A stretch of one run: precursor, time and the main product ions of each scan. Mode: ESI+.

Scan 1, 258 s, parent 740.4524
high [above 50% of base peak] | 133.0828 177.1095
mid [10-50%] | 129.1003 221.1339 309.1826 723.4243 724.4247 740.4574
low [below 10%] | 120.0786 126.0518 131.0705 171.1078 175.0894 185.0867 201.1194 203.0579 203.0877 244.0909 303.1694 323.1661 343.1955 419.1335 441.2653 471.3028 471.6654 539.2828 592.3551 725.4238

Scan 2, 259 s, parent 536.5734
high [above 50% of base peak] | 110.0697 136.0733 237.1214
mid [10-50%] | 120.0787 129.1009 130.0477 159.0753 166.0557 167.0906 192.0966 195.0835 201.0829 235.1140 238.1225 257.1360 265.1141 282.1157 285.1323 382.1823 400.1563
low [below 10%] | 137.0782 148.0738 191.0798 201.1173 266.1131 345.1589 355.1687 427.1979

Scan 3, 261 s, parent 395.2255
high [above 50% of base peak] | 133.0852 177.1115
mid [10-50%] | 102.0670 124.0799 144.0772 217.1020 221.1378 261.1333 393.2013
low [below 10%] | 110.0705 134.0906 143.0808 155.0981 166.0874 175.0972 178.1177 179.1268 233.0726 263.1507 329.1686 331.1735 347.1773 365.1427 391.1911

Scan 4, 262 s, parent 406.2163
high [above 50% of base peak] | 406.2174
mid [10-50%] | 133.0851
low [below 10%] | 131.0671 134.0854 144.0740 145.0163 161.0623 166.0902 177.1111 178.1160 189.0440 196.0846 207.0546 218.0976 221.1372 233.0705 240.1134 259.1118 277.0962 278.1018 287.1496 375.1956 381.7006 391.1896 403.2071 403.7081 404.2104

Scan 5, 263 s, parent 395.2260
high [above 50% of base peak] | 133.0848
mid [10-50%] | 102.0656 120.0794 124.0820 131.0677 132.0794 134.0891 141.0610 144.0733 146.0933 159.0978 166.0865 177.1111 188.0162 188.0985 199.0921 217.0950 223.1123 225.0285 232.1266 239.1412 242.1848 245.1075 311.1579 331.1709 332.2190 358.1457 391.1932

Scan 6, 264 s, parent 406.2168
high [above 50% of base peak] | 406.2156
mid [10-50%] | 102.0613 110.0709 117.9650 120.0809 122.0697 129.1173 129.9113 133.0847 135.0913 136.0751 141.1007 155.1010 156.0754 161.0664 163.0274 166.0884 169.0889 175.0953 185.0895 192.1103 207.0497 221.1406 241.1743 267.1024 271.1263 364.1860 374.7039

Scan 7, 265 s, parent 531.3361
high [above 50% of base peak] | 110.0708 120.0797 129.1008 201.1193 227.1018 237.1240
mid [10-50%] | 133.0842 147.0774 166.0609 173.1276 195.0882 199.1109 200.1380 210.1232 215.1049 219.1438 229.1140 231.1495 238.1241 244.1270 275.1692 280.1311 299.1646 364.2202 374.1700 376.1883 388.2276 460.2506

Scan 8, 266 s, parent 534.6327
high [above 50% of base peak] | 120.0796 129.1010 237.1230
mid [10-50%] | 101.0724 110.0701 130.0497 136.0731 141.0667 147.0771 166.0585 173.1260 181.0966 183.1122 195.0826 199.1075 200.1389 201.1227 207.1253 227.1024 228.1330 242.1886 244.1578 275.1704 297.1555 373.2173 374.1691 435.1331 502.2643

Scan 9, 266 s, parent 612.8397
high [above 50% of base peak] | 120.0795
mid [10-50%] | 112.0873 129.1029 136.0755 165.1014 167.0821 169.1351 185.1663 186.0894 201.1201 213.0834 215.1049 215.1378 240.1308 245.1324 258.1231 276.1337 280.0952 284.1365 299.1713 313.1902 365.1819 390.1751 412.2625 461.2277 538.2946
low [below 10%] | 121.0857 530.7977

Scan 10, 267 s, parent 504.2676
high [above 50% of base peak] | 120.0793 129.1012 186.1239 235.1421
mid [10-50%] | 110.0709 119.0479 134.0474 136.0737 166.0865 183.1476 233.1083 233.1674 234.1627 240.1290 245.1255 246.1106 263.1365 281.1924 284.1312 287.1476 291.1381 299.2139 329.1618 331.1761 349.1847 399.1419 427.1545 462.2746

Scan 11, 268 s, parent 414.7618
high [above 50% of base peak] | 133.0856
mid [10-50%] | 102.0663 124.0794 144.0777 146.0947 177.1121 287.1477
low [below 10%] | 97.9960 111.0708 115.0735 117.0923 128.9818 131.0697 134.0875 136.0786 155.0995 155.1233 167.0853 175.0971 179.1321 195.1246 221.1369 241.7427 265.1682 331.1695

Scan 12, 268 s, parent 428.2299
high [above 50% of base peak] | 428.2285
mid [10-50%] | 133.0857 177.1114 233.0652 425.7205
low [below 10%] | 117.0985 120.0271 120.0946 121.0244 121.0856 131.0694 131.0876 174.0737 178.1136 186.8733 187.1064 190.0523 196.1422 222.1373 234.0841 235.1111 280.1352 303.1370 391.1958 403.7099 425.2183 426.2172

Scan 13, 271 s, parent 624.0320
high [above 50% of base peak] | 622.0292
mid [10-50%] | 540.0049
low [below 10%] | 477.9875

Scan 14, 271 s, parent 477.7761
high [above 50% of base peak] | 240.1113 262.1261 277.0981 414.1974 447.2339 447.7363
mid [10-50%] | 102.0687 120.0786 129.1033 133.0842 155.1210 163.0267 174.0721 175.0679 177.1091 189.0414 201.1225 207.0510 233.0699 251.0778 303.1058 306.1503 326.1450 329.0805 443.2209 458.2248 468.7448 471.7455

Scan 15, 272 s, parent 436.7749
high [above 50% of base peak] | 133.0850
mid [10-50%] | 102.0667 124.0798 155.0978 177.1116
low [below 10%] | 110.0701 111.0726 120.0785 134.0877 136.0767 144.0766 146.0914 166.0904 178.1150 221.1369

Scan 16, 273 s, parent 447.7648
high [above 50% of base peak] | 133.0855 177.1109
mid [10-50%] | 89.0582 102.0662 124.0789 144.0762 196.0855 221.1367 233.0693 240.1107 251.0764 277.0930 425.2218
low [below 10%] | 131.0682 145.0175 161.0635 166.0884 174.0702 175.0941 178.1135 189.0430 207.0535 262.1211 265.1599 278.0889 305.1545 331.1695 347.1634

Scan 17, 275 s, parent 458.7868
high [above 50% of base peak] | 133.0851 177.1118
mid [10-50%] | 102.0661 110.0703 124.0807 144.0749 155.0966 166.0902 168.1055 221.1393 446.2289
low [below 10%] | 59.9624 105.0673 120.0836 129.1012 131.0680 134.0854 146.0931 159.0981 174.0739 175.0949 239.1480 266.1767 320.1349 391.1901 419.2298 457.1449 457.2410

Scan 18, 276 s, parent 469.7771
high [above 50% of base peak] | 133.0851 177.1112
mid [10-50%] | 102.0663 124.0793 144.0758 155.0977 166.0895 221.1386 262.1254
low [below 10%] | 122.0632 131.0688 134.0874 146.0946 175.0948 178.1136 188.1012 218.0985 233.0661 249.1134 261.1301 265.1612 283.1778 391.1909 419.2204 447.2332 447.7359

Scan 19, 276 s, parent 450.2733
high [above 50% of base peak] | 133.0850
mid [10-50%] | 102.0671 124.0802 146.0938 155.0984 177.1110 221.1328
low [below 10%] | 117.0884 120.0795 134.0884 175.0988 178.1120 199.1271

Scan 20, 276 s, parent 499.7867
high [above 50% of base peak] | 469.2464
mid [10-50%] | 133.0859 163.0237 174.0705 177.1115 196.0858 207.0551 218.0991 233.0680 240.1093 251.0808 262.1244 277.0948 284.1334 321.1202 391.1714 469.7486 472.2574 480.2406
low [below 10%] | 129.0993 189.0455 306.1490 328.1633 370.1653 470.2514 471.2567 480.7430 493.2658

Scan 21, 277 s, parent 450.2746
high [above 50% of base peak] | 102.0668 133.0846
mid [10-50%] | 89.0602 111.0712 124.0798 146.0919 177.1117
low [below 10%] | 111.0902 115.0791 117.0923 130.1062 131.0704 134.0898 142.0928 155.0994 159.1035 164.0991 177.1423 209.1142 209.1775 216.1253 221.1399 393.1010

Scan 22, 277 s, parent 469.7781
high [above 50% of base peak] | 133.0859 177.1112
mid [10-50%] | 102.0663 124.0792 131.0694 144.0764 155.0981 166.0897 188.1028 218.0983 221.1364 233.0663 251.0778 447.2312
low [below 10%] | 134.0914 146.0916 168.1043 174.0717 196.0844 210.1157 239.1462 240.1113 262.1241 277.0948 305.1572 310.1070 321.1218 375.1964

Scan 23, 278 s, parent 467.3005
high [above 50% of base peak] | 133.0848 177.1115
mid [10-50%] | 102.0680 124.0793 131.0704 134.0895 144.0748 146.0905 155.0962 166.0906 178.1148 221.1385 251.0803
low [below 10%] | 111.0729 120.0807 129.1003 163.0267 168.1107 196.0864 233.0718 240.1176 277.0937 287.1492 347.1643 349.1870 393.2032 425.2132 447.2374

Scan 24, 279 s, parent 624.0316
high [above 50% of base peak] | 622.0292
mid [10-50%] | 540.0048
low [below 10%] | 477.9889 558.0161

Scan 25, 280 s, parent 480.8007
high [above 50% of base peak] | 133.0854 177.1117
mid [10-50%] | 102.0671 124.0801 144.0765 146.0929 155.0988 221.1376
low [below 10%] | 111.0728 131.0705 134.0874 166.0889 168.1059 175.0959 178.1137 287.1449

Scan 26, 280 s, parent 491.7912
high [above 50% of base peak] | 133.0851 177.1115
mid [10-50%] | 102.0666 144.0766 155.0975 166.0884 221.1372
low [below 10%] | 124.0799 131.0702 134.0884 146.0919 175.0958 178.1159 188.1031 196.0855 218.0964 240.1115 277.0961 331.1738 375.1981 469.2451 481.2599

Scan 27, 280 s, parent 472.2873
high [above 50% of base peak] | 133.0855
mid [10-50%] | 102.0663 124.0798 146.0927 155.0981 177.1114
low [below 10%] | 111.0717 134.0880

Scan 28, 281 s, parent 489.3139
high [above 50% of base peak] | 133.0852 177.1115
mid [10-50%] | 102.0666 124.0799 144.0766 146.0922 155.0983 166.0892 221.1377
low [below 10%] | 131.0686 134.0895 175.0959 188.1021 199.1265 233.0706 262.1244 331.1728 375.1968 469.2488

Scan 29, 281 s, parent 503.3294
high [above 50% of base peak] | 133.0854
mid [10-50%] | 89.0584 110.0741 117.0938 120.0826 126.0527 127.0835 129.1012 134.0879 144.0735 169.1306 175.0943 177.1118 178.1181 187.0500 221.1395
low [below 10%] | 83.9355 132.0726 186.0587 217.1071 226.1213 230.1429 251.1535 276.1506 313.1494 396.1495 409.1962 424.3480

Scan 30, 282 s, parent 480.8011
high [above 50% of base peak] | 133.0855
mid [10-50%] | 102.0670 124.0801 146.0938 155.0968 177.1108 221.1369
low [below 10%] | 111.0711 117.0925 129.1018 131.0687 134.0884 144.0784 166.0909 175.1004 178.1143 199.1203 265.1689 347.1609 391.1835 419.2329 435.2179 463.2486 479.2397

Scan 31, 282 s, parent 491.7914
high [above 50% of base peak] | 133.0850 177.1117
mid [10-50%] | 102.0663 124.0789 134.0896 144.0754 166.0888 178.1166 207.0544 221.1361 233.0690 277.0968 287.1495
low [below 10%] | 110.0701 122.0660 155.0995 188.1034 196.0826 218.1017 227.0999 239.1507 309.1859 375.1935 391.1912 419.2233 447.7353 469.7581 481.2579

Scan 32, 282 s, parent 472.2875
high [above 50% of base peak] | 102.0665 133.0861
mid [10-50%] | 103.0518 110.0705 120.0823 124.0792 134.0881 136.0735 142.0924 146.0908 155.0991 159.0915 168.1096 177.1097 197.1267 200.1383 224.8171 226.1513 240.1385 271.9093 307.1495 371.2340
low [below 10%] | 125.0816 148.0584 166.0848 178.1111 253.9684 406.9196

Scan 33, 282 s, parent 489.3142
high [above 50% of base peak] | 133.0846
mid [10-50%] | 102.0684 110.0712 124.0790 134.0900 144.0753 146.0955 155.0975 177.1109 199.1241
low [below 10%] | 113.0596 121.0748 125.0749 188.1049 221.1369 224.1023 233.0690 243.1150 251.0796 262.1270 277.1372 278.1130 287.1425 325.1300 397.1869 423.7178 479.2461 481.2608

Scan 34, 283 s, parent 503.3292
high [above 50% of base peak] | 133.0854 153.1017 155.0789 201.1027 242.1386
mid [10-50%] | 120.0828 124.0832 138.0298 141.1060 152.1055 161.0439 175.1208 188.0682 199.0739 201.1217 226.9022 229.0571 229.1378 242.1894 244.1198 253.1392 265.1215 271.1233 301.1765 315.1647 377.2673 410.2800 428.2470

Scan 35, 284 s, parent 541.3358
high [above 50% of base peak] | 133.0846 513.2728
mid [10-50%] | 103.0558 110.0689 120.0764 129.1022 131.0707 136.0764 155.1160 175.1002 177.1115 196.0830 201.1117 221.1353 226.1527 233.0711 240.1085 277.0992 312.0495 328.1634 391.1669 393.2190 424.1311 509.2754 513.7826 525.2547 534.2797 534.7754

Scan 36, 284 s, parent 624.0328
high [above 50% of base peak] | 622.0291
mid [10-50%] | 540.0052
low [below 10%] | 477.9882 558.0150

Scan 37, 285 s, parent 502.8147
high [above 50% of base peak] | 133.0855 177.1116
mid [10-50%] | 102.0668 124.0795 146.0934 155.0986
low [below 10%] | 111.0724 134.0890 144.0756 166.0882 175.0972 178.1151 221.1374

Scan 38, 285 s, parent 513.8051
high [above 50% of base peak] | 133.0853 177.1114
mid [10-50%] | 102.0663 124.0800 144.0767 155.0990 166.0885 221.1376
low [below 10%] | 89.0588 134.0877 146.0921 178.1153 188.1006 419.2266 479.2449

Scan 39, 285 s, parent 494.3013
high [above 50% of base peak] | 102.0666 133.0852
mid [10-50%] | 124.0801 146.0935 155.0986 177.1113
low [below 10%] | 111.0716 113.0590 115.0761 129.1010 134.0892 173.1270 221.1406

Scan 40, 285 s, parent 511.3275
high [above 50% of base peak] | 133.0852 177.1113
mid [10-50%] | 102.0668 124.0803 144.0763 155.0974 166.0893 221.1375
low [below 10%] | 122.0610 131.0694 134.0885 146.0928 175.0955 178.1152 188.1019 199.0927 218.0973 239.1462 251.0787 277.0941 284.1385 491.2586

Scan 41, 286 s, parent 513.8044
high [above 50% of base peak] | 133.0852
mid [10-50%] | 102.0653 144.0757 155.0970 166.0877 177.1116 221.1377
low [below 10%] | 120.0801 129.1005 131.0697 134.0898 136.0737 178.1158 188.1047 196.0834 199.1231 216.1041 217.1031 239.1491 240.1064 251.0799 262.1345 277.0952 287.1442 375.2029 391.1953 435.2175 479.2513

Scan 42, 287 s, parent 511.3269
high [above 50% of base peak] | 133.0856 144.0763 177.1105
mid [10-50%] | 98.0630 110.0718 124.0817 129.0999 131.0777 136.0749 146.0924 155.0982 166.0887 173.1269 174.0791 183.1451 193.0971 195.0836 221.1349 233.0697 261.1363 275.8866 304.1124 347.1623 374.1718 375.1923 433.1974 435.2058 454.1937

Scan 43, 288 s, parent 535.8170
high [above 50% of base peak] | 133.0851 144.0759 177.1115
mid [10-50%] | 102.0668 146.0930 155.0988 166.0896 188.1034 221.1393
low [below 10%] | 124.0804 134.0891 135.0917 175.0968 178.1142 199.0965 199.1251 210.1151 222.1440 243.1193 265.1647 287.1493

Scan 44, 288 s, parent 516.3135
high [above 50% of base peak] | 133.0851
mid [10-50%] | 102.0665 124.0797 146.0928 155.0983 177.1118
low [below 10%] | 89.0585 111.0713 131.0693 134.0890 175.0962 221.1378

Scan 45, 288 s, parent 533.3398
high [above 50% of base peak] | 133.0854 177.1118
mid [10-50%] | 102.0664 124.0802 144.0760 155.0986 166.0896 188.1027 221.1374
low [below 10%] | 111.0718 117.0905 131.0692 134.0887 146.0928 175.0951 178.1137 199.1250 210.1163 233.0691 265.1650

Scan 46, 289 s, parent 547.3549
high [above 50% of base peak] | 133.0855 177.1117
mid [10-50%] | 129.1014 131.0678 175.0955 191.0831 201.1224 213.0852 441.1935
low [below 10%] | 124.0795 134.0909 143.0287 143.0804 155.0811 166.0898 167.0829 173.1266 178.1135 185.0932 202.1264 203.1225 226.1558 228.1315 265.1627 298.1747 326.1732 400.2563 527.2825

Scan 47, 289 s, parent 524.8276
high [above 50% of base peak] | 133.0852 177.1115
mid [10-50%] | 102.0665 124.0810 144.0763 146.0930 155.0990 221.1388
low [below 10%] | 89.0588 131.0693 134.0880 159.0967 166.0900 175.0954 199.1242 265.1636

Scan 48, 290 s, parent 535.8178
high [above 50% of base peak] | 133.0855 177.1115
mid [10-50%] | 102.0667 124.0796 144.0760 155.0991 166.0887 221.1386
low [below 10%] | 89.0587 131.0690 134.0892 146.0933 178.1163 188.1025 199.0953 199.1277 210.1130 233.0702 265.1628 303.1415 309.1880 419.2276

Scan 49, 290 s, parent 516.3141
high [above 50% of base peak] | 133.0850
mid [10-50%] | 102.0667 111.0712 124.0792 146.0911 155.0982 177.1103
low [below 10%] | 76.9589 110.0713 117.0908 129.1015 133.8651 134.0895 142.0900 151.0972 166.0911 168.1033 173.1297 175.0980 197.0051 213.0999 221.1360 233.1618 239.1507 253.1279 299.2065 325.1443 502.3568

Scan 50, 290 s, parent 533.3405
high [above 50% of base peak] | 133.0859 177.1116
mid [10-50%] | 102.0663 134.0901 144.0758 155.0972 166.0882 188.1030 221.1389
low [below 10%] | 124.0798 129.1009 131.0708 146.0921 175.0940 178.1143 189.0419 199.1264 210.1162 213.0890 218.0983 233.0673 243.1152 251.0771 277.0963 287.1465 435.2114 513.2742 523.2662

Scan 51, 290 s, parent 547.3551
high [above 50% of base peak] | 133.0852 177.1106 201.1219
mid [10-50%] | 104.0545 110.0726 120.0801 127.0854 129.1013 144.0746 146.0913 155.0836 156.0780 173.1260 185.0962 188.0979 191.0807 198.0823 213.0843 221.1351 226.1500 227.1477 265.1629 288.1550 326.1699 343.1588 441.1963 513.2412 537.2811

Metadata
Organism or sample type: Homo sapiens
Instrument: maXis
Study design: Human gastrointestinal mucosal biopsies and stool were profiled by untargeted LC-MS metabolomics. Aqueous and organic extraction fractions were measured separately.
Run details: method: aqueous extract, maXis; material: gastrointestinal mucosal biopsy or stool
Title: Human dataset
